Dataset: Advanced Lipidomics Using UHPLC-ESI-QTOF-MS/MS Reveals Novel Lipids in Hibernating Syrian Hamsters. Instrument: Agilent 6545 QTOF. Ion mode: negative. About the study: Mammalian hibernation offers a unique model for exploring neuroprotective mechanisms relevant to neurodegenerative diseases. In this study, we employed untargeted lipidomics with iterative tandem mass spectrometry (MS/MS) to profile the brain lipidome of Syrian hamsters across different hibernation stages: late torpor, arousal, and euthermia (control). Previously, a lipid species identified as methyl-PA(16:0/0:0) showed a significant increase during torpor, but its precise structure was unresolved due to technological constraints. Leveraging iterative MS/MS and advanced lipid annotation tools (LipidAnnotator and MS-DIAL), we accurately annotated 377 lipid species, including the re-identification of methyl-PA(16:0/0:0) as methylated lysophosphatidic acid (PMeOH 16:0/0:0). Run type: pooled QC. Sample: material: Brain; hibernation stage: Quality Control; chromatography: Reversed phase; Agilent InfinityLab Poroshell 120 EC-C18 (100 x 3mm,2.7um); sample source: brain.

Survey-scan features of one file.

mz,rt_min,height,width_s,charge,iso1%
740.522,8.41,7.5e3,11,1,48
473.400,8.42,1.0e5,12,1,31
886.608,8.46,4.1e4,7,1,51
910.518,8.47,1.0e4,8,1,54
746.513,8.48,2.0e5,7,1,46
828.515,8.48,2.6e4,9,1,50
836.543,8.55,8.4e3,20,-,-
864.571,8.56,8.6e3,9,-,-
863.564,8.59,1.7e4,9,-,-
118.924,8.59,1.5e4,58,-,-
890.601,8.61,8.8e3,8,1,52
836.591,8.67,1.8e4,8,1,49
854.530,8.68,1.8e4,10,1,47
772.528,8.69,1.1e5,9,1,46
936.533,8.69,6.7e3,10,1,53
828.599,8.71,2.1e4,6,1,43
778.560,8.72,3.0e4,7,1,53
856.575,8.72,1.1e4,7,-,-
808.592,8.72,8.9e3,7,1,48
742.584,8.73,9.5e4,8,1,44
805.579,8.73,4.8e4,6,1,44
802.604,8.73,2.0e4,8,1,50
764.522,8.76,1.1e4,8,1,45
862.607,8.76,1.0e4,8,1,55
748.528,8.81,1.3e4,8,1,46
940.000,8.83,2.3e4,97,-,-
599.500,8.89,7.2e4,7,1,37
572.481,8.89,2.9e4,7,1,38
622.520,8.89,1.4e4,8,1,39
805.518,8.89,8.1e3,7,-,-
596.526,8.90,3.2e5,8,1,38
722.513,8.90,1.1e5,9,1,39
536.504,8.90,2.4e4,8,1,33
650.497,8.90,2.7e4,8,1,38
804.515,8.91,1.5e4,7,-,-
698.512,8.96,7.8e3,13,1,45
953.617,8.97,1.2e4,7,1,54
871.615,8.98,2.9e4,7,1,46
789.613,8.99,1.8e5,8,1,45
775.548,8.99,8.3e3,9,1,43
838.559,9.03,9.9e3,14,1,52
956.581,9.07,1.4e4,13,1,50
792.577,9.08,2.9e5,10,1,47
874.579,9.09,4.7e4,11,1,48
748.529,9.13,2.5e5,11,1,45
830.531,9.15,1.8e4,10,1,52
395.389,9.20,8.5e3,27,1,28
810.525,9.20,7.1e3,9,1,50
788.544,9.20,3.2e4,15,1,44
762.564,9.25,7.2e3,8,1,45
892.606,9.27,2.2e4,8,1,53
786.609,9.28,4.0e4,9,1,49
726.588,9.29,1.1e4,9,1,45
599.499,9.30,9.1e3,12,-,-
648.535,9.32,1.4e4,12,1,38
562.520,9.33,6.0e4,9,1,37
625.516,9.33,3.3e4,12,1,43
600.495,9.33,8.5e3,11,1,38
622.542,9.34,1.2e6,9,1,38
676.512,9.35,3.0e4,11,1,40
598.496,9.35,2.3e4,10,-,-
818.593,9.37,5.2e5,14,1,50
1578.167,9.37,1.1e4,10,1,95
901.598,9.38,3.2e4,16,-,-
579.393,9.40,7.1e3,82,1,42
900.594,9.41,6.9e4,16,-,-
902.600,9.42,8.9e3,17,-,-
766.539,9.43,2.4e4,8,1,44
982.597,9.47,1.8e4,18,1,52
724.527,9.47,7.9e3,22,1,43
790.540,9.60,4.0e5,10,1,50
954.544,9.60,1.3e4,11,1,60
872.542,9.61,4.7e4,10,1,49
878.602,9.61,2.8e4,8,1,54
904.619,9.65,1.3e5,8,1,50
598.541,9.68,6.8e3,9,1,42
844.606,9.69,2.8e4,16,1,50
926.608,9.71,7.1e3,16,-,-
716.523,9.72,5.1e4,11,1,40
798.526,9.72,8.2e3,11,1,50
868.607,9.78,4.6e4,10,1,54
950.609,9.78,1.0e4,10,1,53
748.528,9.86,6.7e3,10,1,55
742.539,9.99,8.1e4,12,1,45
824.543,9.99,1.6e4,11,1,46
610.541,10.09,2.7e4,9,1,42
862.607,10.09,2.7e4,9,1,53
766.540,10.09,3.2e5,10,1,46
848.542,10.10,4.6e4,12,1,49
931.547,10.10,8.4e3,13,1,35
888.625,10.13,3.7e5,10,1,54
930.544,10.13,1.6e4,13,-,-
791.600,10.18,8.1e3,8,1,44
788.625,10.19,1.3e4,10,1,46
750.543,10.19,7.4e3,17,1,50
118.924,10.40,1.5e4,90,-,-
880.618,10.48,1.3e4,10,1,52
789.572,10.49,1.0e4,10,1,49
906.633,10.52,1.4e4,10,-,-
940.000,10.55,2.4e4,96,-,-
907.637,10.55,8.0e3,10,-,-
832.606,10.68,7.3e3,15,1,48
750.544,10.70,4.3e4,11,1,46
832.546,10.72,8.5e3,11,1,44
119.036,10.75,1.2e4,270,-,-
100.967,10.78,3.1e4,136,-,-
815.588,10.80,1.6e4,15,1,53
774.544,10.84,1.6e5,11,1,46
856.546,10.84,2.2e4,11,1,52
938.549,10.86,9.2e3,11,1,54
699.520,11.01,1.6e4,11,-,-
864.623,11.02,1.5e4,9,1,47
776.559,11.03,8.2e4,12,1,43
858.561,11.04,1.3e4,14,1,53
804.611,11.04,1.3e4,15,1,51
890.640,11.05,1.1e5,8,1,49
700.528,11.06,8.2e4,10,1,39
782.531,11.08,1.3e4,11,1,45
930.596,11.15,8.2e3,7,1,58
770.615,11.16,1.6e5,7,1,45
830.635,11.16,3.3e4,7,1,49
806.592,11.17,6.0e4,7,1,42
884.607,11.17,1.6e4,7,1,52
912.637,11.17,1.1e4,8,1,50
792.554,11.18,3.4e4,7,1,48
836.622,11.18,1.2e4,8,1,44
833.611,11.19,9.0e4,7,1,51
859.626,11.22,7.5e4,5,1,48
856.644,11.22,3.9e4,9,1,46
910.623,11.22,1.4e4,5,1,50
862.638,11.22,1.1e4,5,1,46
956.612,11.22,7.0e3,4,1,65
832.607,11.23,6.0e4,5,-,-
882.646,11.23,2.1e4,5,1,46
938.653,11.23,8.2e3,7,1,52
796.631,11.24,1.6e5,5,1,47
725.534,11.24,1.9e4,7,-,-
890.549,11.24,1.6e4,10,1,56
1524.180,11.24,1.0e4,4,1,100
808.548,11.24,5.5e4,9,1,41
902.639,11.24,9.4e3,5,1,59
726.545,11.25,3.9e5,8,1,44
876.623,11.25,8.7e3,5,1,52
750.545,11.28,3.0e5,6,1,46
842.726,11.28,8.2e3,6,1,53
1292.086,11.28,7.8e3,5,1,90
832.547,11.29,4.4e4,7,1,48
914.549,11.29,1.3e4,7,1,56
856.742,11.29,7.0e3,7,1,57
624.560,11.30,4.3e6,7,1,52
564.536,11.30,2.7e5,6,1,38
649.555,11.30,1.1e4,7,-,-
1130.078,11.30,1.0e4,4,1,81
696.486,11.30,7.8e3,7,1,54
610.540,11.30,6.9e3,7,1,43
848.807,11.31,1.7e4,6,1,62
820.776,11.31,1.3e4,6,1,56
724.518,11.31,9.3e3,7,-,-
627.534,11.32,3.5e5,7,1,38
600.513,11.32,1.9e5,6,1,39
678.529,11.32,1.4e5,7,1,39
650.552,11.32,5.2e4,8,1,36
899.646,11.35,8.9e3,5,1,51
675.520,11.36,8.5e4,5,1,44
817.643,11.36,3.9e4,5,1,49
776.559,11.39,1.9e4,6,1,51
820.608,11.39,1.6e5,5,1,44
902.610,11.39,4.0e4,5,1,48
984.612,11.39,1.4e4,5,1,54
796.630,11.42,5.2e4,4,1,49
856.651,11.42,1.2e4,4,1,47
832.606,11.42,9.3e3,4,1,55
896.639,11.42,9.1e3,7,1,59
859.625,11.43,1.1e4,4,1,56
822.645,11.44,7.0e4,4,1,49
882.666,11.44,1.4e4,5,1,53
858.623,11.44,9.8e3,4,-,-
790.595,11.46,1.0e4,4,1,49
814.641,11.47,5.9e4,4,1,47
754.619,11.47,1.4e4,4,1,48
817.616,11.47,1.0e4,4,1,55
701.536,11.48,1.6e5,4,1,42
752.559,11.48,4.6e4,14,1,44
816.576,11.48,1.3e4,16,1,49
768.553,11.48,9.6e3,5,1,49
906.634,11.50,3.7e4,4,1,48
840.656,11.50,3.0e4,4,1,46
846.624,11.51,4.4e5,7,1,52
794.570,11.51,1.9e5,4,1,43
928.626,11.51,8.8e4,7,1,48
876.572,11.51,1.7e4,5,1,54
704.544,11.51,1.2e4,5,1,40
764.559,11.51,8.6e3,4,1,51
650.573,11.52,2.6e5,4,1,40
1010.628,11.52,2.4e4,8,1,50
653.546,11.52,1.2e4,6,1,43
590.551,11.52,8.8e3,5,1,43
626.528,11.52,8.2e3,5,-,-
651.520,11.53,1.2e4,5,1,41
1092.630,11.53,8.1e3,9,1,54
